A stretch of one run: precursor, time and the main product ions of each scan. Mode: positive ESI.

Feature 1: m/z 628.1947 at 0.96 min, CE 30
strong (>30%): 593.6909 480.3639 570.0537 390.1537 109.0469 105.9376

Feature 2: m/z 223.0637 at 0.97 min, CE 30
strong (>30%): 223.0634 149.0230 92.1026
medium (5-30%): 159.0497 129.9293 86.1075 73.0477

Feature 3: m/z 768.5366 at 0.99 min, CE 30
strong (>30%): 184.1694 102.0919 92.1017 208.8818 145.0476 748.9764 587.9413 202.8991

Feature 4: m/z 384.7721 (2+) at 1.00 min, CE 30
strong (>30%): 102.0920 384.7707 114.0410 206.8222 333.2469 98.9441 281.1125 176.0565 92.1007 173.7294 205.3553
medium (5-30%): 66.4915 105.1639 79.6685

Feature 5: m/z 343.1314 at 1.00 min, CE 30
strong (>30%): 240.2314 160.3645 320.8891 279.4735 61.4217 327.2390 128.2490 73.1673 53.8865 53.8489 50.2930

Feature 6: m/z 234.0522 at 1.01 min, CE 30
strong (>30%): 192.0411 175.0149 133.0047 174.0314 151.0152 175.9988 92.1054
medium (5-30%): 133.9887 92.1003 157.0047 194.0081 61.9311 95.0407 81.9796

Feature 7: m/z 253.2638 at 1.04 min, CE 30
strong (>30%): 253.2635
weak (<5%): 92.1049 95.0857 97.1018 96.1136 66.9107

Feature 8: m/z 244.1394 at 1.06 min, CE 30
strong (>30%): 161.0658 119.0190 142.0349 179.0760 137.0294
medium (5-30%): 101.0088 160.0453 124.0246
weak (<5%): 184.0820 124.1141 143.0560 109.8886 109.8796

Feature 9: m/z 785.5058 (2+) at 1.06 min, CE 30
strong (>30%): 1067.5865 227.2008 1304.0663 647.9460 311.1957 459.1966 359.6775 348.2354 213.3518 223.2001 159.1948 130.8833 124.2996

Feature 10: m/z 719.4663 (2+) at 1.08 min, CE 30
strong (>30%): 227.2000 1196.3595 809.7953 1037.2386 220.3516 1318.3175 213.8722 152.0934 102.5365 110.2146 133.9620 177.3080

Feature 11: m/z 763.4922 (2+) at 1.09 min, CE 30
strong (>30%): 227.2009 699.8995 128.6527

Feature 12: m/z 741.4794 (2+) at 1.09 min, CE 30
strong (>30%): 227.2004 1114.2695 886.3261 1397.0775 1146.0636 154.6332 175.7620 104.9334

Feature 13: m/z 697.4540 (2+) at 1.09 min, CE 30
strong (>30%): 227.2005 335.1514 169.6763 900.7536 511.3212 624.7388
medium (5-30%): 438.6063 133.0856 179.8911 118.2330 103.4009

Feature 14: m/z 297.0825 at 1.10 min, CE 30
strong (>30%): 59.0612 256.2622 283.0305
medium (5-30%): 217.9526 248.7739

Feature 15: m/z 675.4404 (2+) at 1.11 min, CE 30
strong (>30%): 227.2001 245.6497 1330.8430 297.9306 295.4984 142.8310 343.7552
medium (5-30%): 93.0811

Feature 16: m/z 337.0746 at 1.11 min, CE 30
strong (>30%): 92.1029 156.9605 203.1187 59.0608

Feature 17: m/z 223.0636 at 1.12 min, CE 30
strong (>30%): 149.0232 92.1031 223.0635 116.9858 98.9760

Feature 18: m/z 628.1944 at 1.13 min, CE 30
strong (>30%): 92.1016 393.3324 121.0024 147.0698 76.0428

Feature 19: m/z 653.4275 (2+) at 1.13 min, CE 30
strong (>30%): 227.1991 144.1154 809.7169 163.1310 1150.8610 704.0453 102.4444 250.0251 398.4308 363.3802 119.2938

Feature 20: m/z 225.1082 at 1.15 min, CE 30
strong (>30%): 142.0349 119.0191 161.0657
medium (5-30%): 160.0455 179.0762 137.0296 101.0087 124.0242
weak (<5%): 184.0815 165.0512 92.1027 116.8936 50.0004 50.9006

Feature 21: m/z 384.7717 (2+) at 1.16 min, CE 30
strong (>30%): 102.0916 92.1057 384.7719 232.0959 649.3467 288.1485 128.1758 767.5754 146.6534 83.8285 169.1792
medium (5-30%): 66.6943

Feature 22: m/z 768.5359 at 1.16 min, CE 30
strong (>30%): 745.1702 146.9175 87.8725 74.9442

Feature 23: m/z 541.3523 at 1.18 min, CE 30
strong (>30%): 92.1021 509.9048 180.8875 309.7652 297.1135 210.1987 52.9081 87.8802 59.0296

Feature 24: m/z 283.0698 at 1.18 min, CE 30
strong (>30%): 283.0697 225.0434
medium (5-30%): 253.2275 238.0819 77.0810

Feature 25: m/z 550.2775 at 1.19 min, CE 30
strong (>30%): 92.1052 92.1003 437.1360 435.7212 105.0699 51.9922

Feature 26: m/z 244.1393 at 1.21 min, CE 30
strong (>30%): 161.0657 119.0191 142.0349 179.0761 137.0292 101.0088
medium (5-30%): 160.0455 124.0247 143.0554 184.0832 179.9783
weak (<5%): 179.0395 203.1128 165.0515

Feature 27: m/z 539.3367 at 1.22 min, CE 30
strong (>30%): 231.1015 92.1045
medium (5-30%): 125.1056 469.8087 364.8222 160.9387

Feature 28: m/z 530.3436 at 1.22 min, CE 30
strong (>30%): 170.1538 92.1055 92.1004
medium (5-30%): 465.7573 504.5782 368.9678 279.2974

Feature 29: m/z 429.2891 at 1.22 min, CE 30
strong (>30%): 59.0612
medium (5-30%): 93.4516 64.4610 56.5951 146.6492 122.2007

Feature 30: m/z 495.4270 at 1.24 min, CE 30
strong (>30%): 59.0613
medium (5-30%): 92.1016 350.6949 55.0643

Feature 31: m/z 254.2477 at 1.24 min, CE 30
strong (>30%): 254.2478 100.0050 121.5818 128.7246 108.7450
medium (5-30%): 56.0397

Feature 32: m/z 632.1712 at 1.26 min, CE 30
strong (>30%): 92.1027 632.1686 472.7950 89.0278 102.9742

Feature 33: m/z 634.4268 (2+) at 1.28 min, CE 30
strong (>30%): 92.1055 92.1006 89.0604 670.9802 459.1286 272.8192 120.4473 632.7076 96.0415 131.1470 361.3723 270.9285

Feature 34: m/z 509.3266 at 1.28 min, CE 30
strong (>30%): 491.3149
medium (5-30%): 92.1018 126.9304 132.8490 233.1532 225.7816 54.0383

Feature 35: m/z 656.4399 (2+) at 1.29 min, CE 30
strong (>30%): 282.6549 793.7457 395.8717 198.1600 120.1099

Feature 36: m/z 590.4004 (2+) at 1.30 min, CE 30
strong (>30%): 133.0858 89.0604 92.1031 883.6922 749.1145 87.0447 108.5462 157.9284 243.8292 122.1697

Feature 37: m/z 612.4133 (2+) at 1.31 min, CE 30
strong (>30%): 92.1012 278.6572 567.2531 144.0974 224.3471 221.0873

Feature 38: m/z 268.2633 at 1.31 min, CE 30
strong (>30%): 268.2624
medium (5-30%): 98.9845 136.0615 92.1017 59.0614

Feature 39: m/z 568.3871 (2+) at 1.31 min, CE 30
strong (>30%): 89.0603 133.0859
medium (5-30%): 282.6676 717.4482 1065.6028 291.2348 514.3504 85.1016 247.3918 631.1084 404.6026 422.5718 104.7236

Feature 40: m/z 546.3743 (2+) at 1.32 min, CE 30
strong (>30%): 89.0602 133.0860 87.0445 85.1019 92.1023 721.3599
medium (5-30%): 519.7244 177.1119 360.8879 165.0892 83.0417 102.0675 113.9088

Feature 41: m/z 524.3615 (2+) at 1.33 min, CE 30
strong (>30%): 89.0603 133.0862 177.1121 121.0649 92.1016
medium (5-30%): 291.2308 85.1017 572.5525 165.0909 147.0801 267.3777 244.2272 92.1070 244.2012

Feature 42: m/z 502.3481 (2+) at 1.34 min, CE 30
strong (>30%): 89.0603 133.0859 92.1003 92.1062
medium (5-30%): 85.1018 71.0861 839.7485 291.2299 219.3367 121.0649 293.7205 204.3961 87.0448 335.7421

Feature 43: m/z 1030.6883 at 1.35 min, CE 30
strong (>30%): 89.0604 92.1052 258.2775 913.3494 357.8123 653.2887 808.8384 388.1700 1026.8666 483.1330 80.0836

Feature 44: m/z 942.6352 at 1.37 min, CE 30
strong (>30%): 89.0603 71.0863 133.0863 180.2189 357.8464 181.9273

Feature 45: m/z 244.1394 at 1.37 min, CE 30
strong (>30%): 119.0191 161.0657 142.0348 101.0088 179.0759
medium (5-30%): 137.0294 160.0455 143.0554 92.1019
weak (<5%): 124.0246 226.2543 161.0449 184.0815 70.9913

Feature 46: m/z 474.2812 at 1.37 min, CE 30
strong (>30%): 84.0450 92.1028 123.1170 315.6690 59.0613 79.0525 124.0569

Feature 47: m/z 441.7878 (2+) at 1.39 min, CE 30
strong (>30%): 102.0918 334.7277 202.1068 441.7887 123.1168 216.1223
medium (5-30%): 92.1032 234.1772 485.2831 81.0704 335.2267 62.0608 314.7144 699.3970

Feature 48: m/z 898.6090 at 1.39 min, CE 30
strong (>30%): 89.0603 92.1057 133.0859 92.0997 560.9019 274.0298 213.2362 415.1324

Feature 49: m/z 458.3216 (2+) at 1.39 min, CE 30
strong (>30%): 89.0602 92.1034 71.0863 706.8580 122.8823 117.2598 75.2806
medium (5-30%): 144.9685

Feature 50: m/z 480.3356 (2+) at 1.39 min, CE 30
strong (>30%): 370.6161 92.1017 390.0219 89.0604 186.6332 76.5950 151.3023 78.9361 71.0860 206.3729 347.0367 258.0941 230.8949 80.3854

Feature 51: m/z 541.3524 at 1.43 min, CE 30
strong (>30%): 233.1530 161.0964 92.1032 219.1741
medium (5-30%): 57.0707 277.1799 211.1327 541.3519 263.1653 203.1066 247.1680 155.0696 166.8733 163.1357

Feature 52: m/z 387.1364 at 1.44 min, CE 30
strong (>30%): 85.0291 59.0611 291.8292 105.0703 328.2575

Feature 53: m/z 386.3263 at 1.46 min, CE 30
strong (>30%): 85.0289 386.3249 317.8870 159.9209
medium (5-30%): 75.0863 55.0653

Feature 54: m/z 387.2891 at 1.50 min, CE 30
strong (>30%): 92.0999 92.1048 119.0851 91.0548 350.1047 387.2881 147.9704 78.1097 57.0344

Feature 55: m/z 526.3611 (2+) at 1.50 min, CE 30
strong (>30%): 102.0918 526.3598 209.1170 135.0803 251.1633 92.1032
medium (5-30%): 385.2723 375.7659 202.1077 123.1167 284.1846 604.2838 840.9437 570.9323

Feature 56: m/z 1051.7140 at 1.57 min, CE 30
strong (>30%): 184.1687 808.5350 808.6853

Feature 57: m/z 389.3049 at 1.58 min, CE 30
strong (>30%): 389.3025 79.0550 95.0860 81.0704 93.0705 59.0613 67.0550 91.0550 92.1024 374.8748 256.2559 107.0856 69.0703 135.1161

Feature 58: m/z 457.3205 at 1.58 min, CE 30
strong (>30%): 59.0612
medium (5-30%): 92.1020 435.2242 61.0119

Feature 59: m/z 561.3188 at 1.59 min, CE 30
strong (>30%): 389.3024 59.0612 92.1062 421.9715 355.8597 133.9888 329.6600 330.0125 152.9696
medium (5-30%): 79.0305

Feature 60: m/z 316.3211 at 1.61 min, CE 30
strong (>30%): 316.3197
medium (5-30%): 92.1050 256.2637 92.1000 62.8902

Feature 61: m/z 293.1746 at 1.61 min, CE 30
strong (>30%): 293.1736
medium (5-30%): 237.1117 176.3867 86.1669 131.3936 282.6690 168.8142 71.4474 83.5891 128.4352 89.5184 78.7440 70.5577 80.5546

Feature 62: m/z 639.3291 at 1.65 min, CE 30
strong (>30%): 92.1028 639.3268
medium (5-30%): 162.1042 148.9385 312.1720

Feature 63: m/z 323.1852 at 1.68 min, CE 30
strong (>30%): 163.1112 323.1864 77.7612

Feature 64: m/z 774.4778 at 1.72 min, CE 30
strong (>30%): 92.1024 415.1733 367.1371 527.2881 423.1992 348.3227
medium (5-30%): 392.9137 96.0280 62.9967

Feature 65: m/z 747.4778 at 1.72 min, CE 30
strong (>30%): 59.0612 92.1021
medium (5-30%): 517.9655 468.8534 82.9454

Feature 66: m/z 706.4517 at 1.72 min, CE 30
strong (>30%): 92.1017 259.1687 411.2351 615.3477 559.2885 298.8565 260.0492 83.0499
medium (5-30%): 92.1066

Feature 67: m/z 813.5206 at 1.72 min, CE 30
strong (>30%): 102.0915 138.1282 423.3207 750.5264 152.1424 736.5089 202.1075 168.1382 166.1595 84.0809 421.3050 774.6183 333.0302 400.9524

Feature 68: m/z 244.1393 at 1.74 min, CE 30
strong (>30%): 119.0191 161.0658 142.0350 179.0762 137.0294
medium (5-30%): 101.0087 160.0455 92.1010 124.0243 184.0816
weak (<5%): 143.0549 75.9584 223.1251

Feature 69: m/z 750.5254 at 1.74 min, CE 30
strong (>30%): 668.4434 102.0912 93.6431 53.4740 57.8960 54.7593 86.8508 68.2693
medium (5-30%): 54.5880

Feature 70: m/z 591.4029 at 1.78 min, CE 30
strong (>30%): 59.0612
weak (<5%): 92.1038 400.0737 457.7897 575.1901 66.0328 80.0693 56.9203

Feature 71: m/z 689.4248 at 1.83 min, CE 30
strong (>30%): 237.1119 209.1164
medium (5-30%): 293.1731 476.1461 682.8702

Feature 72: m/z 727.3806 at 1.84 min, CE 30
strong (>30%): 727.3795 92.1061 92.1000 127.9005 348.1600 102.9825 79.0972 81.9078

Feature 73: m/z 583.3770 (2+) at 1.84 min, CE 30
strong (>30%): 583.3770 92.1040 216.1232 202.1073 123.1169 334.7261 632.2268 127.6875 215.6518 433.8726 110.6759 92.6492 347.2148

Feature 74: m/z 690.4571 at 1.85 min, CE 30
strong (>30%): 259.1690
medium (5-30%): 221.1170 543.2931 267.1226 395.2415 323.1865 85.0288
weak (<5%): 203.1075 184.0725 273.1571 616.3540 64.0848 180.0813

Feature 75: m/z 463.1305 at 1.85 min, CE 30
strong (>30%): 299.0609 223.0635 59.0612 225.0429
medium (5-30%): 92.1038 91.0579 95.0029 311.9840 244.2702 77.0996

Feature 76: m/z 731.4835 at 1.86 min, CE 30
strong (>30%): 59.0613
weak (<5%): 155.1682 350.7931 70.9716 55.9142 59.9315

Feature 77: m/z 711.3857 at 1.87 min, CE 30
strong (>30%): 92.1022 711.3870 234.8265 332.9034 459.7851
medium (5-30%): 97.9513 413.1566 477.6704 63.9415 105.0089

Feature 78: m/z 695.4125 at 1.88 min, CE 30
strong (>30%): 695.4133
medium (5-30%): 547.6926 92.1038 68.0718 127.0291

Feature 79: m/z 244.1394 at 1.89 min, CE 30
strong (>30%): 119.0191 161.0658 142.0348 179.0762
medium (5-30%): 137.0293 101.0089 92.1015 124.0246 160.0459 143.0552
weak (<5%): 113.0521

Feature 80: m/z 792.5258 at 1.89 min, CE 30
strong (>30%): 219.1735 757.4963 645.3607 89.1246 57.0204

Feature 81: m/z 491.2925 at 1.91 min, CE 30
strong (>30%): 59.0613 379.1677 323.1052 149.0962 92.1012
medium (5-30%): 351.1997 92.1061 267.0919 93.9364 50.0490

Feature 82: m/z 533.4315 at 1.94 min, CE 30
strong (>30%): 533.4305
medium (5-30%): 92.1049 59.0613 408.7215
weak (<5%): 393.1448 142.0239 186.9448 67.9429

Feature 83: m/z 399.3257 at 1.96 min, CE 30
strong (>30%): 399.3242 92.1017 59.0611 109.1015 143.9129 112.9715
medium (5-30%): 78.9190 71.0952

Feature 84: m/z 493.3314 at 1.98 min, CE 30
strong (>30%): 381.2060 437.2686 59.0613 251.0695
medium (5-30%): 307.1329 269.0799 57.0708 325.1438 363.1953 431.9232 236.0509

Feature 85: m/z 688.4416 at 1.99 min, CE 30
strong (>30%): 92.1021 184.0732 544.4488 104.9060 146.9603 132.1628

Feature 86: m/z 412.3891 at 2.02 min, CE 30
strong (>30%): 59.0613
weak (<5%): 92.1046 295.9633 129.9645 121.9778 106.1168

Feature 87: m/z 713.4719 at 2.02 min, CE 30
strong (>30%): 59.0613 92.1056
medium (5-30%): 92.0995 673.7896 302.0026 368.8803 83.9015

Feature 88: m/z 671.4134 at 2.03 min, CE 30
strong (>30%): 671.4173 219.1742
medium (5-30%): 92.1042 59.0612 322.9904 446.5259 407.4973 247.1664 196.9355 118.0689

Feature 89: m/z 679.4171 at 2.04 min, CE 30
strong (>30%): 679.4171
weak (<5%): 184.0738 238.2366 219.1750 397.8974 59.0612 446.9573 99.8616 653.3969 389.0501 92.1041

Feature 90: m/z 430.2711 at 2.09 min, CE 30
strong (>30%): 192.0414 174.0308
medium (5-30%): 372.2191 133.0043 175.0152 92.1039 59.0612 151.0149 311.2941 157.0041 133.9884 132.0065 191.0438 173.0320

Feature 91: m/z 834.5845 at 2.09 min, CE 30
strong (>30%): 184.0733
medium (5-30%): 92.1034 86.0969 627.4321 160.1609
weak (<5%): 622.6005 333.1033 261.7341 134.0740 171.9896 87.8631

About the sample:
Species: Homo sapiens
Acquired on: Thermo Q Exactive Orbitrap
Material: cultured CD34+-derived reticulocytes
Extract: MeOH:MeCN:H2O (5:3:2)
Method: lipidomics, positive mode
Study: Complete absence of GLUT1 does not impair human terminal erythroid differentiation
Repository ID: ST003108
